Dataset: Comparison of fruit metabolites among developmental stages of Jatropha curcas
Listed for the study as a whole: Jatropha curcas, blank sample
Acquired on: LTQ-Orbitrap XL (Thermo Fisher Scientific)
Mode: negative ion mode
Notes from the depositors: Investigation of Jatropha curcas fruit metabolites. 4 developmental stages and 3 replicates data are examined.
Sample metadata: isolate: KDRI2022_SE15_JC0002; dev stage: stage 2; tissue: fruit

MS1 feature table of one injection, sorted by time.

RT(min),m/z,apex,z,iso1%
40.94,309.206,4.0e5,1,18
40.97,494.968,1.7e5,-,-
41.11,1004.545,1.0e5,1,53
41.14,660.330,3.3e5,1,35
41.14,531.190,3.1e5,1,25
41.14,347.199,1.4e5,1,23
41.16,152.996,1.4e5,-,-
41.25,653.373,1.8e5,1,27
41.25,1231.648,1.4e5,1,62
41.25,1407.593,1.3e5,-,-
41.25,689.350,1.3e5,1,30
41.25,577.284,1.1e5,-,-
41.28,1002.482,2.4e5,1,64
41.28,873.342,1.4e5,1,33
41.28,1137.652,1.2e5,1,65
41.31,825.385,1.1e5,-,-
41.33,431.264,4.8e5,1,20
41.39,593.271,2.9e5,1,32
41.39,549.282,1.4e5,-,-
41.42,309.206,2.5e5,1,22
41.42,862.414,2.4e5,1,48
41.42,725.394,2.0e5,1,37
41.42,478.292,1.3e5,-,-
41.42,733.274,1.1e5,1,37
41.45,527.284,1.5e5,1,37
41.51,208.063,2.2e5,-,-
41.51,513.161,1.7e5,-,-
41.54,337.201,8.1e5,1,17
41.54,583.398,7.8e5,1,35
41.54,677.548,2.6e5,1,37
41.54,327.172,2.5e5,1,20
41.54,410.238,2.3e5,1,9
41.54,384.078,1.4e5,-,-
41.54,765.407,1.2e5,-,-
41.54,416.088,1.1e5,-,-
41.54,215.032,9.9e4,-,-
41.57,640.304,2.6e5,1,30
41.57,511.164,2.3e5,-,-
41.57,865.416,1.3e5,1,43
41.63,758.343,1.3e5,-,-
41.66,659.258,2.2e5,-,-
41.66,585.414,2.0e5,1,59
41.72,810.527,1.1e5,-,-
41.75,275.201,8.2e5,1,17
41.75,587.430,6.6e5,1,40
41.75,642.320,5.9e5,1,38
41.75,513.180,3.1e5,1,29
41.75,329.188,2.7e5,-,-
41.75,171.102,1.1e5,-,-
41.77,339.217,6.8e5,1,14
41.86,577.267,5.4e5,1,26
41.92,591.279,1.1e5,-,-
42.04,587.430,2.9e5,-,-
42.04,339.199,2.6e5,-,-
42.04,513.180,1.9e5,-,-
42.13,603.424,1.6e5,1,31
42.15,519.271,1.5e5,-,-
42.18,658.315,5.1e5,1,35
42.18,529.174,3.4e5,1,23
42.18,345.183,3.3e5,-,-
42.18,619.419,2.4e5,1,35
42.21,355.211,2.2e5,-,-
42.21,264.967,1.2e5,-,-
42.21,347.180,9.9e4,-,-
42.36,749.482,2.6e5,1,53
42.36,447.237,2.2e5,-,-
42.39,659.237,3.9e5,1,28
42.39,475.245,3.8e5,1,22
42.39,439.268,1.8e5,1,20
42.42,788.377,7.7e5,1,44
42.42,291.232,3.7e5,1,17
42.42,277.216,2.7e5,1,18
42.42,319.227,2.6e5,1,16
42.54,520.266,2.3e5,1,23
42.57,571.070,1.8e5,-,-
42.60,474.261,8.6e5,1,22
42.60,572.064,1.2e5,-,-
42.63,1450.792,1.5e5,-,-
42.66,417.203,1.4e5,-,-
42.72,323.222,2.0e5,-,-
42.86,1147.690,2.0e5,-,-
42.86,699.217,1.1e5,-,-
42.89,678.396,1.1e5,-,-
42.92,452.277,1.4e5,-,-
43.01,788.377,6.7e5,1,52
43.01,475.245,5.7e5,1,20
43.01,319.227,3.1e5,1,23
43.01,502.264,1.0e5,-,-
43.04,291.232,3.8e5,1,23
43.04,277.216,3.6e5,1,19
43.04,659.237,3.1e5,1,42
43.04,969.576,2.2e5,1,51
43.04,439.269,2.1e5,1,36
43.07,878.409,1.8e5,1,58
43.16,595.287,6.4e5,1,32
43.25,405.263,1.9e5,1,25
43.25,405.204,1.1e5,1,34
43.39,561.326,3.1e5,1,35
43.39,1050.290,1.2e5,-,-
43.42,291.196,8.5e5,1,17
